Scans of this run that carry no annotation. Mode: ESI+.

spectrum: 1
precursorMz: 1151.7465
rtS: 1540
mz: [226.952, 665.498, 666.503, 669.471, 1151.749]
rel_int: [2, 1, 1, 1, 100]

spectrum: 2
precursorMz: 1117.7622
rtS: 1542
mz: [158.965, 204.088, 226.952, 277.218, 441.081, 472.997, 496.341, 592.307, 593.310, 594.305, 665.498, 666.505, 819.449, 885.485, 897.481, 898.484, 903.404, 919.463, 941.450, 942.456, 1003.424, 1117.764]
rel_int: [2, 1, 6, 1, 1, 1, 1, 2, 1, 2, 2, 1, 1, 1, 1, 1, 1, 1, 1, 1, 1, 100]

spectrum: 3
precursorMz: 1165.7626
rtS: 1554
mz: [226.953, 1165.764]
rel_int: [1, 100]

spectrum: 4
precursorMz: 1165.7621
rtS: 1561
mz: [1165.764, 1166.160]
rel_int: [100, 1]

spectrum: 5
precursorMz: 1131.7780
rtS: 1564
mz: [226.953, 1131.780]
rel_int: [1, 100]

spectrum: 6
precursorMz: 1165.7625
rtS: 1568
mz: [904.399, 905.401, 906.397, 1165.764]
rel_int: [1, 1, 1, 100]

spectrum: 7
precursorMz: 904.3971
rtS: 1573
mz: [436.041, 445.342, 446.345, 482.046, 483.050, 484.046, 485.049, 904.398]
rel_int: [1, 2, 1, 9, 2, 6, 1, 100]

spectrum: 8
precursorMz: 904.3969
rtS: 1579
mz: [436.041, 445.341, 446.345, 482.046, 483.050, 484.046, 485.049, 904.398]
rel_int: [1, 2, 1, 9, 2, 6, 1, 100]

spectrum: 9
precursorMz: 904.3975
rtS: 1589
mz: [414.059, 439.238, 442.054, 445.342, 460.064, 461.067, 462.064, 467.270, 481.249, 482.047, 483.050, 484.046, 627.337, 649.319, 695.406, 738.451, 739.454, 899.500, 900.504, 901.507, 902.509, 904.399]
rel_int: [2, 2, 2, 3, 7, 1, 3, 2, 1, 11, 2, 7, 5, 2, 2, 2, 2, 11, 10, 26, 11, 100]

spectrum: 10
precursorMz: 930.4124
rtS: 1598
mz: [436.041, 471.358, 472.361, 482.047, 483.049, 484.046, 485.049, 930.414]
rel_int: [1, 2, 1, 9, 2, 5, 1, 100]

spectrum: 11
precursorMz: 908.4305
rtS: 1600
mz: [145.098, 171.077, 414.059, 415.062, 416.058, 417.061, 442.054, 443.057, 444.053, 445.056, 449.375, 450.379, 460.064, 461.068, 462.064, 463.067, 464.069, 880.438, 881.440, 882.438, 906.398, 908.432]
rel_int: [4, 2, 26, 5, 16, 3, 22, 5, 15, 3, 11, 3, 80, 17, 53, 11, 2, 4, 2, 3, 3, 100]

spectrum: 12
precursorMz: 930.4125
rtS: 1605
mz: [436.041, 471.357, 472.361, 482.046, 483.050, 484.046, 485.049, 930.414]
rel_int: [1, 2, 1, 9, 2, 5, 1, 100]

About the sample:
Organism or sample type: Nocardia
MS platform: maXis
Preparation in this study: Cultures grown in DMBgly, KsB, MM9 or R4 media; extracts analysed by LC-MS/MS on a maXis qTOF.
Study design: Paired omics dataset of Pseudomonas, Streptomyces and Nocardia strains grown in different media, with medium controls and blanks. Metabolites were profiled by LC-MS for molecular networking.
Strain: IFM0406
Dataset: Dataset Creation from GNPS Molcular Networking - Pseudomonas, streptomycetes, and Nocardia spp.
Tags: paired omics, Pseudomonas, Nocardia, Streptomycetes
MassIVE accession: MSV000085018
